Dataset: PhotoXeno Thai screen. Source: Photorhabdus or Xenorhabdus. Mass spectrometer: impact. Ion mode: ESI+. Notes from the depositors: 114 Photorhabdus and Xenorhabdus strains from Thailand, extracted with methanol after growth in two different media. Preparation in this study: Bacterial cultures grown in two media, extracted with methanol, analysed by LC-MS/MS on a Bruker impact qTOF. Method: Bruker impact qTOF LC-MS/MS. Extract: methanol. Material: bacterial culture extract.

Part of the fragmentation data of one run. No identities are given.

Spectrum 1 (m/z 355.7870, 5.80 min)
strong (>30%): 100.111 114.090 128.106 142.086 156.101
medium (5-30%): 101.114 141.113 185.165 199.180 213.160 227.176 244.213 258.229 269.186 326.243 340.259 354.275 355.786

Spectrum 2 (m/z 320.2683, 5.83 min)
strong (>30%): 100.111 128.106 156.101
medium (5-30%): 101.114 258.229
weak (<5%): 129.107 141.113 157.105 241.202 283.202

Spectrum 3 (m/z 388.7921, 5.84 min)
strong (>30%): 114.090 142.085 312.228 326.243
medium (5-30%): 100.111 112.086 129.101 171.149 185.165 199.144 213.160 220.167 225.171 227.175 255.169 276.709 333.252 340.259

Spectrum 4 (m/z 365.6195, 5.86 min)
strong (>30%): 100.111 128.106 156.101 354.275 362.794 363.296
medium (5-30%): 101.114 114.090 129.103 141.113 142.086 199.180 227.176 241.191 244.213 269.186 355.278 363.797

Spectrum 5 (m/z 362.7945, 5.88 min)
strong (>30%): 100.111 128.106 156.101
medium (5-30%): 101.114 114.090 142.085 199.180 227.177 241.191 244.213 354.275 362.794
weak (<5%): 112.086 129.108 141.113 157.105 269.186 355.278

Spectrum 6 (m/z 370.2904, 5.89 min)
strong (>30%): 370.290
medium (5-30%): 129.101 257.197 294.892 364.286 364.953
weak (<5%): 97.100 101.106 130.105 289.217 294.279 295.226 312.289 350.270 358.945 359.279 365.286 368.268

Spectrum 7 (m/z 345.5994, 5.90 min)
strong (>30%): 100.111 241.191 304.741
medium (5-30%): 128.106 129.101 142.086 156.101 164.146 199.181 216.207 224.165 227.175 257.197 294.892 295.227 305.241 330.258 340.927

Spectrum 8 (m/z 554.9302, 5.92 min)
strong (>30%): 554.931
medium (5-30%): 129.101
weak (<5%): 257.197 312.291 370.291 376.779 385.292 385.794 441.835 490.883 491.385 513.387 545.926 546.422 546.923

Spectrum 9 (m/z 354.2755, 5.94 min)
strong (>30%): 100.111 114.090 128.106 142.085 156.101
medium (5-30%): 115.092 129.104 141.113 185.165 199.180 213.160 227.176 241.200 244.213 258.228
weak (<5%): 131.128 210.149 340.261

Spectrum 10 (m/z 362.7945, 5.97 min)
strong (>30%): 100.111 128.106 156.101
medium (5-30%): 101.114 114.090 129.104 141.113 142.086 185.165 199.180 213.160 227.175 241.196 258.229 340.259 354.275 362.794
weak (<5%): 157.105

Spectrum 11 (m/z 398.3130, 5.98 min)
strong (>30%): 114.090 142.085 213.160 326.244
medium (5-30%): 141.113 143.089 185.165 196.133 227.176 244.213 255.170 292.237 327.247 340.260 357.297 398.312
weak (<5%): 115.093 214.163

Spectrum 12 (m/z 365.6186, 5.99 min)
strong (>30%): 100.111 128.106 156.101 258.229 340.259 354.275 362.794 363.295
medium (5-30%): 114.090 141.113 142.085 185.165 199.180 213.160 227.176 341.262 359.948 363.797

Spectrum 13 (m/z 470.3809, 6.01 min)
strong (>30%): 133.085
medium (5-30%): 95.048 99.043 100.110 111.043 113.058 114.090 129.101 142.085 155.069 177.112 257.195 290.221 359.948 365.951 378.285 434.825 470.382

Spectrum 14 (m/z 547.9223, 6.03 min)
strong (>30%): 133.085 144.077 166.090 547.923
medium (5-30%): 129.102 177.112 188.103 210.116 221.138 232.129 254.143 276.156 545.287
weak (<5%): 199.124 312.287 374.290 378.286 539.415

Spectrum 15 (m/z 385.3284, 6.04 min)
strong (>30%): 100.111 114.090 129.101 142.086 196.133 227.175 326.244 340.259
medium (5-30%): 128.106 150.129 157.137 185.165 199.181 202.191 210.149 213.160 220.167 283.717

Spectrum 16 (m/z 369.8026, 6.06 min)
strong (>30%): 100.111
medium (5-30%): 101.114 128.106 129.102 156.101 213.196 241.191 244.213 368.290 369.802
weak (<5%): 112.086 114.090 142.086 224.164

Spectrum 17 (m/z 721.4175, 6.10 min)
strong (>30%): 133.085 177.112
medium (5-30%): 100.111 131.070 134.089 155.070 175.094 199.096 219.122 221.140 239.149 243.123 283.175 369.802 371.228 375.200 434.832 463.254

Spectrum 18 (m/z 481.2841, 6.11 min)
strong (>30%): 133.085 177.113 335.059 353.070 434.833
medium (5-30%): 100.111 113.059 168.139 195.121 237.160 239.149 314.133 336.062 337.075 340.260 355.086 371.229 435.335

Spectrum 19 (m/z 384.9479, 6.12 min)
strong (>30%): 100.111 102.066 129.102 133.085 142.085 216.207 220.088 220.168 276.710 277.211 326.244 340.259 384.948
medium (5-30%): 221.091 290.226 310.273 340.761 382.951

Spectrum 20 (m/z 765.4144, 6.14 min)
strong (>30%): 133.085 765.415
medium (5-30%): 177.112 369.802 370.303 434.834
weak (<5%): 113.059 131.069 137.058 155.069 175.097 199.097 221.139 243.123 283.175 287.148 371.227 419.227

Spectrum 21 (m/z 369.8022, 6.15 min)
strong (>30%): 100.111 128.106 156.101
medium (5-30%): 101.114 199.180 227.175 241.193 258.229 283.202 354.275 368.291 369.802
weak (<5%): 112.086 129.109 141.113 157.105 224.164 355.278

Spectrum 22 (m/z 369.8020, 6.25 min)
strong (>30%): 100.111 128.106 156.101
medium (5-30%): 101.114 199.180 227.175 258.229 354.274 369.802
weak (<5%): 114.091 129.104 141.113 157.105 241.194 259.232 283.201 355.278 368.290

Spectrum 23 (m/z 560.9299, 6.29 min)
strong (>30%): 133.085 560.931
medium (5-30%): 129.102 131.069 177.113 257.199 374.289 481.258 525.287
weak (<5%): 95.048 134.089 155.099 221.137 374.959 378.286 393.210 434.834 437.239

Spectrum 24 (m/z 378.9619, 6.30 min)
strong (>30%): 100.111
medium (5-30%): 101.114 128.106 156.101 213.196 241.191 258.229 368.290 376.809 377.311
weak (<5%): 98.095 283.201 369.294 378.961

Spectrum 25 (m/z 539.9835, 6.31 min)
strong (>30%): 133.085 177.112
medium (5-30%): 100.110 124.079 131.069 155.098 175.096 221.138 326.241 376.809 405.287 412.331 427.824 428.327 434.833 435.335 536.293 537.344

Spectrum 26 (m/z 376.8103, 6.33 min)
strong (>30%): 100.111
medium (5-30%): 101.114 128.106 156.101 213.196 241.192 258.229 368.290 376.809
weak (<5%): 141.113

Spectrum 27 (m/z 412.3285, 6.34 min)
strong (>30%): 100.111 128.106 142.086 156.101 340.259
medium (5-30%): 101.114 114.090 185.165 213.160 227.176 244.213 269.186 306.252 326.244 341.262 354.275 371.312 412.328

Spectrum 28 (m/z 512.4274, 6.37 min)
strong (>30%): 100.111 128.106 156.102 376.810
medium (5-30%): 129.101 133.086 213.197 241.192 257.199 258.227 368.292 377.309 385.327 428.835 512.427
weak (<5%): 104.051 114.091 157.104

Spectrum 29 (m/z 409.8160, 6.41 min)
strong (>30%): 100.111 114.090 128.106 142.085 156.101 227.175 326.244 340.259 354.275
medium (5-30%): 185.165 199.180 213.160 244.213 255.170 269.186 299.244 341.262 371.313

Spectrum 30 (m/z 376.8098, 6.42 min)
strong (>30%): 100.111
medium (5-30%): 101.114 128.106 156.101 213.196 241.192 258.229 368.290 376.809
weak (<5%): 283.202

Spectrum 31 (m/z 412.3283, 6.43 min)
strong (>30%): 100.111 114.090 128.106 142.085 156.101 213.159 326.243 340.259
medium (5-30%): 185.165 199.180 227.175 258.228 269.186 306.252 341.262 354.275 371.312 412.328

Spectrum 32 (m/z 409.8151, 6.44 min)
strong (>30%): 100.111 114.090 128.106 142.085 156.101 185.165 213.160 326.243 340.259
medium (5-30%): 199.180 227.175 258.228 269.186 306.252 341.262 354.275 371.312 385.328

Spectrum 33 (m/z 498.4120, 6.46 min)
strong (>30%): 100.111 102.066 124.080 133.085 144.076 166.090 177.112
medium (5-30%): 114.090 128.106 129.101 131.068 142.084 146.093 155.098 156.102 188.101 221.139 496.601

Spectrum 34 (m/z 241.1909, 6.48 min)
strong (>30%): 105.069 120.043 146.059
medium (5-30%): 103.053 104.048 106.072 118.063 119.015 121.047 122.095 129.101 132.043 174.055
weak (<5%): 95.084 98.094 99.007 120.080 128.046

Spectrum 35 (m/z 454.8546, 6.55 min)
strong (>30%): 114.090 142.086 326.243 340.259
medium (5-30%): 100.110 129.101 156.101 168.034 185.165 196.133 213.160 227.175 255.170 276.708 312.228 327.246 348.777 453.343

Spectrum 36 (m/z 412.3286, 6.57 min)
strong (>30%): 100.111 114.090 142.086 227.175 340.259
medium (5-30%): 128.106 156.101 185.165 199.180 213.160 255.170 258.228 269.186 326.243 341.262 354.275 371.313 412.328

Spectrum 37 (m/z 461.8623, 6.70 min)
strong (>30%): 100.111 114.090 142.085 213.160 326.243 340.259
medium (5-30%): 128.106 156.101 185.165 210.149 227.175 255.170 269.185 327.246 341.262 354.275 355.786 461.862

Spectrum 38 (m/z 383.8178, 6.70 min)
strong (>30%): 100.111 128.106 156.101
medium (5-30%): 101.114 129.108 157.105 258.229 283.201 320.267
weak (<5%): 141.112 224.164 320.769 382.306 383.817

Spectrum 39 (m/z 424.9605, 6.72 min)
strong (>30%): 100.111 354.275
medium (5-30%): 101.114 128.106 142.086 156.101 199.180 227.175 241.191 313.260 355.278 368.290 371.312 404.292 406.294 410.297 410.965 424.960

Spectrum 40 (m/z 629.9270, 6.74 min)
strong (>30%): 607.934 608.435 608.937
medium (5-30%): 133.085 144.076 159.091 166.089 188.103 370.786 438.296 438.799 609.438 629.928
weak (<5%): 129.101 177.112 210.116 598.932 627.948

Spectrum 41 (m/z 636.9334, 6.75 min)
strong (>30%): 129.102 133.085 177.112 370.786 371.287 613.933 614.436 614.940 615.443 615.946
medium (5-30%): 102.065 159.092 166.089 362.275 445.302 591.939 592.438 636.939

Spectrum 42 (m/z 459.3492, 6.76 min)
strong (>30%): 100.111 114.090 142.085 213.160 326.243 340.259
medium (5-30%): 102.066 124.080 133.085 156.101 177.112 185.165 227.176 255.170 327.247 341.262 354.274 355.787

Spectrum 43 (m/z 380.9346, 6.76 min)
strong (>30%): 100.111 128.106 156.101
medium (5-30%): 95.084 101.114 114.090 129.102 157.105 283.201 320.268 320.769 336.105 363.255 364.099 368.930 378.286 378.952 379.288

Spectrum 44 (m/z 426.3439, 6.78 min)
strong (>30%): 100.111 128.106 156.101
medium (5-30%): 101.114 142.085 185.165 199.180 213.160 227.175 283.201 340.259 354.275 385.328 426.344
weak (<5%): 258.229 355.278 368.291 371.312

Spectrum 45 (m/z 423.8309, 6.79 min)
strong (>30%): 100.111 128.106 156.101
medium (5-30%): 101.114 142.085 185.165 199.180 213.160 227.175 258.229 283.201 340.259 341.262 354.275 385.328
weak (<5%): 224.164 320.268 368.291

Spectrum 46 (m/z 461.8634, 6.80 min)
strong (>30%): 100.111 340.259
medium (5-30%): 114.090 142.086 199.180 213.160 227.175 235.180 326.243 341.262
weak (<5%): 101.114 156.101 185.165 228.179 255.170 327.247 342.265 354.275

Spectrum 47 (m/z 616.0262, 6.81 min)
strong (>30%): 133.085 177.112 326.244 439.327 448.849
medium (5-30%): 102.067 124.080 144.077 146.092 155.099 166.090 188.103 199.125 210.116 221.138 265.164 388.305 581.954

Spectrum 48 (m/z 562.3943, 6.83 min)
strong (>30%): 197.129 310.212
medium (5-30%): 102.066 124.080 129.102 133.085 159.092 196.133 251.176 279.170 284.196 311.216 328.223 423.295 441.306 448.848 449.350
weak (<5%): 442.309

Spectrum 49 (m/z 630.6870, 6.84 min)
strong (>30%): 133.085 144.076 166.090 177.112 221.139 607.934
medium (5-30%): 124.080 146.093 155.098 159.091 188.103 199.125 210.116 448.849 516.224 608.434 627.950 628.452

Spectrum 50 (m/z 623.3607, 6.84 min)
strong (>30%): 102.066 133.085 155.099 177.112 221.138
medium (5-30%): 117.090 124.080 146.093 166.089 168.106 199.125 243.152 265.164 388.306 448.850 582.454 620.943 621.441

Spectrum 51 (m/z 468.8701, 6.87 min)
strong (>30%): 100.111 114.090 142.086 156.101 213.160 326.244 340.259
medium (5-30%): 128.106 185.165 199.180 210.149 227.176 269.186 327.247 341.262 354.275 362.794 468.870

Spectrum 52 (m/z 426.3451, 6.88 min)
strong (>30%): 100.111 128.106 156.101 354.275
medium (5-30%): 101.114 114.090 142.086 199.181 227.175 241.192 258.229 283.201 313.260 340.260 355.278 368.291 385.328 426.344

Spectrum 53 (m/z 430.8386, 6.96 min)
strong (>30%): 100.111
medium (5-30%): 101.114 128.106 156.101 199.180 227.175 283.201 354.274 368.290 414.297
weak (<5%): 112.086 224.164 241.191 311.748 320.267 385.328 418.969 419.303

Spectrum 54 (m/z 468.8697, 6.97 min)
strong (>30%): 100.111 114.090 142.085 213.160 227.175 326.243 340.259
medium (5-30%): 128.106 156.101 185.164 199.180 269.185 281.099 327.247 341.262 354.275 362.794 468.870

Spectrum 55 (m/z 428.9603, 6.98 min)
strong (>30%): 100.111 354.275 414.297
medium (5-30%): 128.106 156.101 199.180 227.175 241.191 311.749 320.268 340.259 368.290 375.299 385.328 414.965 418.969 426.344 428.960

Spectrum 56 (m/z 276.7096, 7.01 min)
strong (>30%): 129.102 220.088
medium (5-30%): 105.069 115.086 144.043 191.085 192.093 203.085 204.094 205.101 235.112
weak (<5%): 95.085 109.101 122.094 147.112 202.077 231.083 257.196

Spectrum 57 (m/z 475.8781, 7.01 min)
strong (>30%): 100.111 142.085 156.101 340.259 354.275
medium (5-30%): 101.114 114.090 128.106 185.165 199.180 213.160 227.175 269.186 283.202 326.243 341.262 368.291 475.877

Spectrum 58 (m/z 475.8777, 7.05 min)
strong (>30%): 100.111 142.085 156.101 326.243 340.259 354.275
medium (5-30%): 114.090 128.106 185.165 199.180 213.160 227.175 241.191 269.186 341.262 368.291 369.802 475.877

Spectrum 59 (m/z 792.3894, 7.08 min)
strong (>30%): 130.064 133.085 159.092 177.112 413.181 431.192 512.249
medium (5-30%): 102.066 124.080 144.075 166.090 188.103 270.123 296.124 312.133 414.184 513.251 530.261

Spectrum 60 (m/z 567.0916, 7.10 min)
strong (>30%): 102.066 124.079 133.085 146.093 155.098 177.111 221.139
medium (5-30%): 144.075 159.092 168.106 188.103 190.120 199.125 210.117 243.150 488.846 489.344 505.866

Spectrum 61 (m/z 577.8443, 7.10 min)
strong (>30%): 102.066 124.080 133.085 146.093 155.098 177.112 221.138 310.212 324.228 342.238 455.322 495.852
medium (5-30%): 100.110 168.107 199.126 325.230 328.223 496.353

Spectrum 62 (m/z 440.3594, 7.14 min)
strong (>30%): 100.111
medium (5-30%): 101.114 128.106 156.101 213.196 241.191 283.201 368.290 385.328 440.359
weak (<5%): 157.105 224.164 258.229 320.267 369.294 382.306

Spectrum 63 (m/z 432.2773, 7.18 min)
strong (>30%): 100.111 102.066 124.079 129.102 133.085 156.101 354.276 414.295 414.966 415.297 418.968 419.961 420.294 429.962 430.306
medium (5-30%): 312.289 355.276 419.305

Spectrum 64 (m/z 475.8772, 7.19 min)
strong (>30%): 100.111 340.259 354.275
medium (5-30%): 101.115 114.090 128.106 142.086 156.101 199.181 213.159 227.175 241.192 249.195 326.243 341.262 355.278 371.794
weak (<5%): 475.877

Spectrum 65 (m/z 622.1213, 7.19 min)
strong (>30%): 102.066 124.079 133.085 146.094 155.098 177.111 199.125 221.138
medium (5-30%): 117.089 131.068 168.106 190.120 243.153 265.163 309.191 326.243 374.211 501.311

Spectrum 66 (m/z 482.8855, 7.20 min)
strong (>30%): 100.111 156.101 340.259 354.275
medium (5-30%): 114.090 128.106 142.086 185.165 199.180 213.160 227.175 241.191 283.201 326.243 341.262 355.279 368.290 482.885

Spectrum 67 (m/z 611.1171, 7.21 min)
strong (>30%): 102.066 124.080 133.085 155.098 177.113
medium (5-30%): 117.089 121.158 129.101 146.093 168.106 199.124 210.116 221.116 221.138 243.148 275.208 287.178 326.246

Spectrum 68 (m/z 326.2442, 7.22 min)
strong (>30%): 100.074 114.090 185.165 213.159
medium (5-30%): 129.102 151.086 186.168 326.243
weak (<5%): 95.084 101.079 115.092 128.070 142.084 154.158 196.134 214.162

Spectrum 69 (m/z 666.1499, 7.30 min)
strong (>30%): 124.079 133.085 177.112
medium (5-30%): 102.066 117.090 146.093 155.099 166.091 168.108 188.104 190.118 199.125 221.137 243.151 265.163 326.245 439.330 664.459

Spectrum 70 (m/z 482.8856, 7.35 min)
strong (>30%): 100.111 156.101 340.259 354.275
medium (5-30%): 101.114 102.066 114.090 128.106 133.086 142.086 199.181 213.160 227.175 241.191 341.263 355.278 368.290 482.885

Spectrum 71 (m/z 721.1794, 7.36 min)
strong (>30%): 124.080 133.085 159.092 177.112 221.138 326.244 592.254
medium (5-30%): 102.066 117.090 144.076 146.093 155.099 168.107 188.103 199.126 265.165 340.258 439.326

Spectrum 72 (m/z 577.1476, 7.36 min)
strong (>30%): 102.066 124.080 133.085 146.093 177.112 340.259
medium (5-30%): 144.076 155.098 166.090 168.106 187.107 188.103 199.125 221.138 243.152 265.164 284.197 329.182

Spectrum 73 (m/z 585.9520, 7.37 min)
strong (>30%): 102.066 124.080 133.085 146.093 155.099 177.112
medium (5-30%): 117.090 144.076 166.090 168.107 188.103 190.120 199.125 210.117 221.138 243.150 265.165 582.398

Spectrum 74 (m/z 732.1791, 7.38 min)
strong (>30%): 124.080 133.085 177.112
medium (5-30%): 102.067 117.090 134.088 144.076 146.093 155.099 166.090 188.104 199.126 210.116 221.137 265.165 326.244 414.970 491.250
